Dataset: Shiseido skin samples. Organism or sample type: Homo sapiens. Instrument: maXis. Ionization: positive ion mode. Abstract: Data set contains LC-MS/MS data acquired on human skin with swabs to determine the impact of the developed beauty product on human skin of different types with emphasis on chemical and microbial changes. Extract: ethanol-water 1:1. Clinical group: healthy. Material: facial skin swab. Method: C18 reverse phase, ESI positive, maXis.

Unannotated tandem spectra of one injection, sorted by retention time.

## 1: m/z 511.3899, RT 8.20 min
[97.103 <17%> 99.084 <20%> 115.113 <100%> 116.112 <17%> 117.092 <52%> 142.936 <11%> 167.043 <10%> 173.154 <39%> 174.011 <13%> 175.144 <19%> 183.046 <14%> 185.145 <13%> 191.114 <13%> 231.206 <16%> 233.175 <31%> 247.188 <10%> 308.243 <27%> 311.216 <17%> 331.205 <9%> 340.909 <11%> 347.275 <11%> 348.284 <11%> 368.317 <10%> 381.137 <10%> 391.733 <15%> 427.313 <10%> 439.355 <12%> 467.268 <9%> 473.316 <10%> 484.793 <9%> 485.344 <10%> 486.343 <9%> 503.364 <11%> 508.381 <10%> 509.371 <15%> 509.864 <13%>]

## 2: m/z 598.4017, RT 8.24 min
[81.033 <11%> 157.083 <7%> 228.029 <8%> 253.294 <10%> 259.115 <6%> 278.908 <5%> 281.153 <12%> 300.887 <13%> 311.259 <6%> 357.221 <5%> 401.020 <8%> 403.210 <4%> 437.298 <6%> 441.354 <6%> 460.779 <8%> 468.378 <5%> 476.269 <8%> 514.684 <11%> 538.384 <8%> 545.442 <5%> 569.297 <3%> 592.847 <5%> 596.073 <12%> 598.396 <100%>]

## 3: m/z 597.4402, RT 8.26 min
[222.158 <83%> 229.074 <82%> 310.278 <58%> 311.181 <77%> 369.230 <100%> 395.299 <64%> 411.305 <36%> 420.816 <61%> 435.030 <36%> 458.801 <36%> 462.805 <51%> 498.732 <75%> 511.861 <48%> 534.362 <24%> 559.756 <36%> 575.495 <76%> 577.123 <40%> 582.681 <46%> 595.920 <70%>]

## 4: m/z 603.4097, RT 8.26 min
[320.829 <6%> 369.326 <8%> 372.762 <8%> 447.853 <7%> 473.321 <8%> 507.429 <4%> 537.384 <9%> 540.719 <6%> 544.293 <7%> 546.699 <8%> 552.730 <7%> 558.814 <7%> 562.026 <8%> 571.874 <13%> 583.374 <7%> 585.682 <3%> 599.216 <2%> 600.414 <5%> 601.364 <14%> 601.466 <100%> 601.752 <3%> 601.771 <4%> 603.415 <74%>]

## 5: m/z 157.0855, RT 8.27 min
[133.976 <18%> 135.174 <2%> 145.486 <17%> 157.085 <100%>]

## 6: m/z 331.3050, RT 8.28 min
[185.098 <15%> 284.814 <12%> 302.825 <15%> 329.200 <24%> 329.257 <16%> 331.309 <100%>]

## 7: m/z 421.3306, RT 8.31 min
[210.985 <12%> 211.123 <4%> 222.906 <24%> 300.882 <36%> 308.900 <26%> 330.893 <33%> 335.185 <24%> 351.933 <31%> 401.803 <19%> 402.340 <18%> 419.368 <21%> 421.337 <100%>]

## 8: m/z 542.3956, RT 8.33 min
[81.032 <28%> 101.099 <9%> 115.112 <78%> 117.092 <48%> 159.139 <8%> 166.127 <7%> 173.153 <100%> 174.159 <7%> 175.132 <70%> 176.136 <12%> 214.157 <11%> 231.196 <21%> 233.177 <23%> 243.173 <11%> 272.192 <9%> 291.223 <8%> 301.228 <9%> 307.251 <9%> 311.216 <8%> 347.280 <13%> 369.252 <11%> 371.238 <29%> 387.279 <9%> 389.263 <6%> 417.300 <9%> 422.798 <6%> 427.306 <7%> 429.284 <10%> 445.314 <16%> 485.356 <12%> 487.330 <11%> 503.352 <9%> 539.401 <6%>]

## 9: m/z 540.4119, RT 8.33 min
[81.032 <28%> 97.100 <10%> 99.081 <8%> 115.111 <63%> 116.116 <13%> 117.092 <50%> 118.097 <8%> 173.154 <100%> 174.160 <9%> 175.130 <37%> 177.147 <9%> 231.194 <33%> 232.157 <8%> 233.175 <24%> 243.139 <8%> 244.166 <8%> 249.208 <7%> 273.161 <7%> 289.252 <11%> 307.257 <18%> 308.241 <6%> 329.190 <8%> 349.269 <7%> 371.242 <14%> 387.269 <7%> 404.395 <8%> 407.305 <17%> 426.310 <8%> 427.303 <15%> 429.280 <13%> 487.377 <8%> 488.326 <10%>]

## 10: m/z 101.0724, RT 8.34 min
[101.072 <100%> 101.104 <3%>]

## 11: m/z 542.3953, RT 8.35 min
[81.032 <21%> 87.052 <5%> 90.064 <6%> 98.107 <6%> 101.097 <21%> 101.131 <6%> 108.087 <6%> 115.075 <6%> 115.113 <70%> 116.117 <8%> 117.092 <43%> 118.097 <6%> 118.122 <5%> 173.154 <100%> 174.158 <14%> 175.130 <16%> 185.134 <22%> 189.157 <5%> 214.156 <12%> 231.196 <34%> 232.195 <5%> 233.173 <16%> 243.171 <6%> 249.204 <13%> 330.241 <6%> 347.281 <6%> 350.257 <5%> 369.263 <7%> 371.242 <5%> 387.270 <9%> 429.283 <15%> 465.344 <7%> 485.350 <5%> 503.360 <5%> 536.992 <5%> 542.403 <5%>]

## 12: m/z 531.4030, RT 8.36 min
[101.096 <44%> 115.111 <100%> 117.092 <15%> 117.107 <20%> 139.050 <14%> 159.137 <18%> 162.904 <15%> 173.158 <9%> 174.156 <13%> 175.135 <45%> 175.163 <19%> 177.001 <3%> 233.176 <94%> 249.146 <25%> 251.172 <16%> 277.140 <18%> 289.173 <13%> 349.244 <11%> 359.041 <17%> 368.269 <16%> 398.853 <17%> 400.173 <15%> 455.372 <28%> 465.368 <11%> 466.729 <16%> 473.336 <14%> 493.778 <24%> 503.310 <4%> 503.728 <19%> 505.300 <22%> 525.204 <6%> 528.387 <16%>]

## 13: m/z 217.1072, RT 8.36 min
[174.974 <11%> 177.071 <2%> 199.105 <11%> 200.924 <8%> 217.106 <100%>]

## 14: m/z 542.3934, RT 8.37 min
[81.031 <34%> 101.096 <15%> 115.112 <77%> 115.154 <8%> 116.119 <11%> 117.092 <27%> 117.122 <5%> 118.094 <7%> 135.096 <4%> 173.153 <100%> 175.133 <23%> 175.155 <5%> 177.150 <5%> 185.137 <10%> 197.078 <5%> 214.159 <19%> 231.196 <16%> 233.176 <23%> 243.184 <8%> 249.219 <7%> 250.211 <6%> 255.157 <5%> 289.239 <9%> 291.211 <6%> 301.214 <5%> 307.249 <11%> 311.225 <5%> 347.274 <12%> 369.259 <6%> 371.237 <5%> 387.281 <6%> 407.298 <9%> 427.332 <6%> 429.288 <10%> 445.285 <5%> 539.419 <5%>]

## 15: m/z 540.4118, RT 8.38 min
[81.031 <48%> 101.096 <9%> 115.112 <100%> 117.092 <50%> 118.096 <19%> 135.105 <11%> 159.141 <15%> 173.158 <75%> 174.160 <9%> 175.132 <25%> 176.135 <11%> 178.150 <10%> 214.154 <14%> 225.165 <12%> 231.195 <24%> 234.171 <10%> 247.192 <11%> 249.208 <12%> 289.237 <14%> 290.246 <13%> 311.236 <10%> 347.278 <15%> 349.268 <9%> 365.279 <12%> 371.243 <8%> 407.306 <7%> 429.281 <7%> 443.287 <10%> 447.295 <9%> 481.379 <9%> 485.342 <7%> 487.339 <12%> 494.798 <8%> 502.801 <8%> 538.370 <8%> 538.784 <7%>]

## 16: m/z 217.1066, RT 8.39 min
[150.089 <6%> 200.918 <8%> 217.106 <100%>]

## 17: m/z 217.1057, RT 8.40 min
[173.077 <15%> 200.926 <47%> 217.105 <100%>]

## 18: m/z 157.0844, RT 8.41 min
[115.964 <60%> 157.086 <100%>]

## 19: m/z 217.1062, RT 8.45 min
[80.946 <14%> 200.929 <22%> 217.107 <100%>]

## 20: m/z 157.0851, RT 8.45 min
[118.971 <18%> 157.086 <100%>]

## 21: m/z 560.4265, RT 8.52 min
[115.083 <20%> 115.110 <17%> 115.963 <7%> 117.092 <36%> 118.093 <13%> 173.154 <30%> 174.146 <11%> 175.133 <47%> 184.873 <8%> 231.197 <14%> 233.179 <10%> 234.183 <12%> 239.156 <16%> 284.877 <6%> 291.211 <6%> 291.363 <13%> 302.816 <6%> 309.281 <7%> 317.169 <9%> 331.177 <14%> 366.236 <6%> 393.226 <10%> 459.800 <5%> 468.775 <8%> 497.824 <13%> 498.810 <15%> 512.760 <16%> 514.775 <7%> 523.784 <8%> 538.950 <9%> 557.039 <7%> 557.383 <19%> 557.443 <94%> 558.355 <5%> 558.441 <100%> 560.426 <9%>]

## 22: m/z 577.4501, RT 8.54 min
[115.112 <49%> 150.043 <7%> 159.137 <7%> 173.155 <100%> 184.893 <7%> 203.111 <8%> 214.154 <15%> 217.132 <9%> 231.198 <18%> 232.202 <8%> 243.173 <7%> 273.097 <7%> 280.118 <7%> 291.214 <7%> 301.224 <12%> 301.722 <8%> 307.248 <7%> 311.222 <20%> 312.236 <7%> 330.750 <12%> 371.234 <21%> 388.280 <9%> 389.250 <9%> 417.293 <9%> 429.284 <8%> 487.330 <10%> 499.403 <10%> 500.427 <9%> 543.392 <11%> 559.429 <8%> 563.393 <8%> 571.416 <16%> 575.409 <9%>]

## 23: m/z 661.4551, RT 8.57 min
[81.032 <3%> 162.051 <2%> 180.115 <2%> 184.891 <3%> 233.174 <2%> 243.145 <4%> 288.057 <2%> 293.703 <6%> 340.840 <3%> 367.237 <2%> 371.245 <2%> 409.134 <1%> 485.300 <1%> 485.335 <3%> 517.391 <2%> 543.355 <1%> 562.009 <2%> 602.338 <2%> 602.454 <2%> 640.412 <4%> 658.540 <1%> 658.967 <2%> 659.473 <4%> 659.511 <3%> 659.563 <2%> 661.450 <100%>]

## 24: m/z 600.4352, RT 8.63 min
[81.035 <12%> 99.044 <17%> 101.096 <26%> 115.078 <13%> 115.111 <63%> 116.117 <12%> 117.099 <36%> 158.965 <12%> 159.135 <12%> 173.152 <100%> 174.149 <13%> 175.135 <19%> 185.136 <15%> 205.004 <16%> 214.157 <45%> 231.146 <13%> 231.205 <28%> 233.178 <53%> 242.885 <20%> 249.201 <11%> 289.243 <27%> 291.219 <21%> 307.252 <15%> 310.222 <13%> 311.223 <12%> 349.267 <12%> 367.277 <18%> 371.239 <27%> 424.365 <12%> 429.279 <14%> 430.286 <16%> 436.961 <11%> 445.312 <11%> 483.344 <11%> 488.354 <14%> 598.880 <14%>]

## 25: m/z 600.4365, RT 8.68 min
[81.033 <21%> 99.042 <7%> 101.096 <12%> 115.113 <74%> 116.115 <15%> 117.092 <47%> 173.155 <100%> 174.159 <14%> 175.135 <36%> 176.137 <5%> 185.135 <21%> 191.166 <8%> 214.156 <25%> 231.196 <40%> 232.201 <5%> 233.176 <29%> 243.176 <16%> 247.195 <5%> 249.209 <9%> 251.180 <5%> 272.193 <6%> 289.242 <6%> 290.241 <6%> 307.247 <7%> 311.224 <6%> 330.238 <7%> 347.282 <8%> 348.288 <4%> 371.246 <6%> 387.278 <7%> 429.283 <18%> 445.318 <9%> 485.348 <9%> 487.336 <7%> 543.390 <6%>]

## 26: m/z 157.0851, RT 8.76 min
[90.984 <20%> 151.990 <15%> 157.083 <100%>]

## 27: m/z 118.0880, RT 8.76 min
[117.067 <25%> 118.065 <27%> 118.087 <100%>]

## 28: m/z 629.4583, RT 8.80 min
[81.032 <10%> 82.037 <11%> 99.036 <10%> 99.080 <18%> 101.096 <30%> 102.106 <10%> 115.111 <100%> 115.142 <13%> 117.092 <76%> 159.129 <11%> 173.154 <100%> 174.160 <17%> 175.132 <18%> 214.153 <10%> 231.195 <63%> 233.173 <31%> 243.180 <29%> 250.209 <11%> 272.213 <14%> 301.721 <17%> 311.219 <11%> 312.183 <10%> 328.262 <13%> 342.227 <10%> 347.275 <17%> 365.303 <13%> 369.246 <15%> 393.220 <10%> 400.777 <10%> 429.282 <14%> 487.333 <19%> 488.327 <10%> 491.803 <10%> 605.419 <10%> 617.422 <10%> 629.463 <10%>]

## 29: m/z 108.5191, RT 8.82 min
[107.963 <100%> 108.056 <87%> 108.821 <26%>]

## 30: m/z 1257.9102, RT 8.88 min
[133.862 <1%> 168.971 <4%> 259.200 <4%> 344.807 <7%> 402.840 <3%> 680.589 <3%> 688.632 <4%> 729.501 <3%> 841.741 <3%> 864.900 <3%> 871.792 <9%> 879.501 <4%> 929.090 <3%> 962.541 <2%> 988.151 <4%> 1002.721 <3%> 1069.869 <1%> 1087.412 <3%> 1114.389 <2%> 1129.415 <5%> 1144.499 <2%> 1151.035 <4%> 1198.501 <2%> 1216.880 <2%> 1223.795 <3%> 1224.028 <4%> 1244.706 <2%> 1249.926 <1%> 1251.654 <4%> 1253.923 <3%> 1254.954 <3%> 1255.938 <2%> 1257.897 <100%>]

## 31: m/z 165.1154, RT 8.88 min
[108.062 <19%> 124.088 <48%> 125.073 <22%> 149.088 <42%> 165.115 <100%>]

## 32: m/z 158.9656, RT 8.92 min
[90.978 <100%> 158.965 <9%>]

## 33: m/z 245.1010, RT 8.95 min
[198.980 <12%> 213.266 <3%> 245.098 <100%>]

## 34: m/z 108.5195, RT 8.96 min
[108.056 <100%>]

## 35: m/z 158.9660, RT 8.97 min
[90.977 <100%> 158.966 <25%>]

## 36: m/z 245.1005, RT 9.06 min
[124.087 <10%> 176.782 <4%> 202.898 <21%> 204.989 <18%> 231.994 <4%> 245.100 <100%>]

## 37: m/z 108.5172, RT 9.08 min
[107.692 <61%> 108.055 <100%>]

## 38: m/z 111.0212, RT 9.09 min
[95.086 <100%>]

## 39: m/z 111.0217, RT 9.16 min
[110.071 <100%> 111.068 <32%> 111.092 <66%>]

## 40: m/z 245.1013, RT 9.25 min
[161.488 <3%> 245.101 <100%>]
